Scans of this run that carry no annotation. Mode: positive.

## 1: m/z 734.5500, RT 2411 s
strong (>30%): 184.0041
medium (5-30%): 184.9913 185.9837

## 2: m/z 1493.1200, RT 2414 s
strong (>30%): 746.6259 747.6138
medium (5-30%): 760.6329 761.6121 929.6862 930.6947 1434.0735
weak (<5%): 773.6444

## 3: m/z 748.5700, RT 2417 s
strong (>30%): 184.0184
medium (5-30%): 185.0084 185.9996 359.2321 390.2508 730.5303
weak (<5%): 364.2778

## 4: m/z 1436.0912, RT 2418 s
strong (>30%): 690.5541 746.6050
medium (5-30%): 704.5824 716.5747 720.6168 760.6215 929.6526 1377.0806

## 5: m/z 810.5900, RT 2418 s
strong (>30%): 184.0277
medium (5-30%): 185.0173

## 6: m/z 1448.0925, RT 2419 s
strong (>30%): 690.5322 758.5807
medium (5-30%): 704.5633 716.6370 732.5604 772.6661 941.7220 1389.0702
weak (<5%): 873.6039

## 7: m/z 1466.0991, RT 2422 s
strong (>30%): 720.5922 746.5764
medium (5-30%): 732.5984 733.6703 734.5811 747.5124 760.5765 903.7777 929.7500 1407.1694

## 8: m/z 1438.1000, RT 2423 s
strong (>30%): 690.5563 691.6190 692.5435 706.5204 746.6152 747.5795 748.6589
medium (5-30%): 704.6940 705.6118 717.5935 718.6356 720.5215 721.6301 732.6000 760.6408 761.6865 762.6525 875.5833 929.7551 930.7766 1379.1040
weak (<5%): 733.5387 874.5883 915.9755 916.7596

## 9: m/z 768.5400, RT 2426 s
strong (>30%): 627.5787
medium (5-30%): 184.0501 625.6269 626.6464 709.5121

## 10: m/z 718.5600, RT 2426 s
strong (>30%): 184.0440
medium (5-30%): 185.0117 577.5180

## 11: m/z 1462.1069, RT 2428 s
strong (>30%): 690.5519 716.5525 746.5590 772.5887
medium (5-30%): 704.5955 730.6298 760.5560 786.6754 899.6969 929.6270 955.7458 1403.0747
weak (<5%): 742.6105 942.6123

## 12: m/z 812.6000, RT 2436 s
strong (>30%): 184.0082
medium (5-30%): 184.9955 185.9827 627.5377 671.5523 753.5128
weak (<5%): 769.4988

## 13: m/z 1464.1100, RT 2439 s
strong (>30%): 692.6030 717.6395 718.6190 732.6214 746.6199 747.6010 772.6403
medium (5-30%): 690.7216 691.6276 705.7288 706.6909 716.5908 731.6211 748.7156 758.6672 760.6973 761.7490 773.6682 774.6593 786.6949 929.6653 930.7717 941.7067 955.6646 1405.2245
weak (<5%): 787.7548 915.6620

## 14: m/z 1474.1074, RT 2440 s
strong (>30%): 690.5887 716.5945 758.6202 784.6347
medium (5-30%): 692.5816 704.6108 730.6096 742.6939 772.6342 782.5697 798.6663 967.7040 1415.1854
weak (<5%): 873.7606 941.6665

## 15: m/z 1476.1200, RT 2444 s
strong (>30%): 692.5758 718.5808 758.5888 784.6016
medium (5-30%): 690.6625 691.5781 704.6918 706.6979 716.6211 717.5948 730.6517 759.6062 760.5731 772.6675 785.6141 786.6781 798.7097 955.7719 967.6975 1417.0895
weak (<5%): 732.5979 941.6456

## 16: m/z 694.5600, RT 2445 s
strong (>30%): 184.0136 185.0057
medium (5-30%): 185.9983 638.4169
weak (<5%): 637.4349

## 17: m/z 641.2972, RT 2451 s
strong (>30%): 267.1920 585.4174 624.1291
medium (5-30%): 339.9656 529.3627 584.3645

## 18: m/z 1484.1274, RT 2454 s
strong (>30%): 692.5839 792.6199
medium (5-30%): 706.5985 717.6288 718.6030 766.6067 767.6898 768.6138 793.6464 806.6841 975.7560 1425.1218
weak (<5%): 691.5956 716.6541 794.6991 875.7441

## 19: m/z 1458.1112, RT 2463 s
strong (>30%): 692.5887 766.6049
medium (5-30%): 706.5986 767.5756 780.6111 949.6598 1399.1274
weak (<5%): 742.5746 875.6259

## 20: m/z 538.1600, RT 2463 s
strong (>30%): 505.1051 521.1134
medium (5-30%): 281.0141 282.0261 283.0165 504.1501 520.0864

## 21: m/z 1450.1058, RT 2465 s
strong (>30%): 692.5968 718.5928 732.5522 758.5829
medium (5-30%): 706.6447 716.5779 717.6600 733.5934 734.6057 746.5958 772.6496 941.6664 1391.1517
weak (<5%): 704.5745 759.6442 915.6785

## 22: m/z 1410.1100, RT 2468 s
strong (>30%): 692.5701 718.5902
medium (5-30%): 693.5588 694.5908 706.5925 716.5822 717.6116 732.7109 875.5864 901.7258 1351.1437
weak (<5%): 719.7019

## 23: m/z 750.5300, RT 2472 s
strong (>30%): 364.2619 365.2588 366.2574 386.2703 732.5577
medium (5-30%): 385.2673 387.2681 609.5507

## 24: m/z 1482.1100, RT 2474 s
strong (>30%): 716.5776 766.6161
medium (5-30%): 690.5651 692.5861 730.6058 780.6183 790.5786 792.6318 899.6597 949.6544 1423.1597

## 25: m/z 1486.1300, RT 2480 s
strong (>30%): 692.5905 693.5811 694.5728 718.6129 719.5923 720.5872 766.6179 767.6678 768.6221 792.6029 793.6404 794.6316
medium (5-30%): 706.6027 707.5773 708.6417 717.6665 732.5540 733.6311 734.7054 769.6386 780.5946 781.6123 782.6214 807.6125 808.6210 876.7117 950.6797 951.7240 976.5594 977.7090 1427.1245
weak (<5%): 744.6537 770.6949 806.6877 902.7109 949.6354

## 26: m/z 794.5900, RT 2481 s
strong (>30%): 183.9770
medium (5-30%): 184.9895 185.9754 653.5224 735.4857

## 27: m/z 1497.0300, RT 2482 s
strong (>30%): 705.6252 792.6293 793.6183 975.7728
medium (5-30%): 692.7156 693.7599 703.7749 704.6665 716.7632 717.6869 718.7417 730.6995 731.6716 732.6533 733.7497 744.7044 765.6426 766.7517 767.7448 780.7258 781.6431 794.7278 804.8668 806.7858 807.5985 818.8110 976.7944 977.7576 1438.1235
weak (<5%): 706.5216 707.8622 719.6792

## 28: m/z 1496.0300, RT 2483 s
strong (>30%): 704.6599 730.6686 766.6874 780.7378 792.6222 793.7273 976.7853
medium (5-30%): 690.7463 692.7567 703.7305 706.6221 716.7019 718.7085 732.6484 748.6836 761.6672 767.5582 779.9824 790.6974 794.7220 804.7534 806.6825 875.6329 887.7626 963.8176 973.7065 975.6365 1437.1592
weak (<5%): 742.7701 777.7527 905.7461

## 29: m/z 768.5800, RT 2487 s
strong (>30%): 184.0358 627.5636
medium (5-30%): 185.0283 186.0196 709.5284
weak (<5%): 528.3627

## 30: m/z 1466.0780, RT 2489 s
strong (>30%): 692.6532 693.6250 718.5957 719.6010 720.6625 733.6552 734.6368 746.5869 747.6032 748.6084 773.5756
medium (5-30%): 694.5316 695.2539 732.6534 749.7618 760.5532 761.6167 762.7466 772.6242 774.6835 903.7391 929.6555 930.6332 931.6484 1407.1271
weak (<5%): 706.5256 707.5076 708.7134 745.6410 759.5654

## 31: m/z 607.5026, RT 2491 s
strong (>30%): 279.2076 551.3254
medium (5-30%): 495.2598 589.5056
weak (<5%): 552.4018

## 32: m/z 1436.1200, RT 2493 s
strong (>30%): 718.6075
medium (5-30%): 692.5768 716.5814 717.6262 719.6132 720.5753 732.6085 744.6031 901.6769 1377.0791

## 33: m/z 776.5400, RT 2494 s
strong (>30%): 386.2919 390.3000 391.2911 392.2666
medium (5-30%): 385.2981 387.2944 635.5754 758.5849
weak (<5%): 184.0352 757.6465

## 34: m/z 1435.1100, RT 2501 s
strong (>30%): 716.5885 717.5797 718.5881 719.6077
medium (5-30%): 692.5848 693.5583 730.5717 731.5817 732.5878 733.5889 742.6123 743.6816 899.6991 900.6847 1376.1395
weak (<5%): 901.6887 902.7427

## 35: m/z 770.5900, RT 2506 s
strong (>30%): 183.9996 727.4459
medium (5-30%): 184.9883 185.9804 386.1914 629.4927 647.5204
weak (<5%): 728.1076

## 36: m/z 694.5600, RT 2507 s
strong (>30%): 184.0719
medium (5-30%): 185.0755 186.0764

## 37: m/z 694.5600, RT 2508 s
strong (>30%): 184.0170 184.9937
medium (5-30%): 186.0094

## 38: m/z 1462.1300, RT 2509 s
strong (>30%): 718.6055 744.6306
medium (5-30%): 692.6430 693.6638 716.5911 719.6011 720.6698 732.6720 742.6732 743.7027 745.6102 746.5903 758.7488 768.6678 769.7264 901.6967 927.7587 1403.1082
weak (<5%): 694.6427 717.5840 770.6372

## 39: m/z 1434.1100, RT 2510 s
strong (>30%): 716.5596 718.6127
medium (5-30%): 692.6565 730.6305 732.6678 742.6297 899.6721 901.6771 1375.1069
weak (<5%): 717.5961 744.6548

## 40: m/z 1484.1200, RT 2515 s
strong (>30%): 692.5547 716.5927 718.5980 766.5881 768.6099
medium (5-30%): 730.6343 732.6338 742.6637 780.6370 782.6492 792.6274 794.6775 806.7303 901.7299 949.6702 1425.0939
weak (<5%): 717.6071 767.6826

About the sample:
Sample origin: Homo sapiens
Mass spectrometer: LTQ Orbitrap Velos
Preparation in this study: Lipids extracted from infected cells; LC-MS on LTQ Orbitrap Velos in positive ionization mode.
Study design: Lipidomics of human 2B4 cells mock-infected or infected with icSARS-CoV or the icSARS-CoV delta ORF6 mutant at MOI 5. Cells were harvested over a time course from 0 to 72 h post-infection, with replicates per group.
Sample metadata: dose: MOI 5; material: cells; method: lipidomics, positive ionization, LTQ Orbitrap Velos; strain: 2B4; treatment: mock infection; time: 72 h post-infection
Dataset: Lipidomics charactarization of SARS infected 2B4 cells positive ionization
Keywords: proteomics
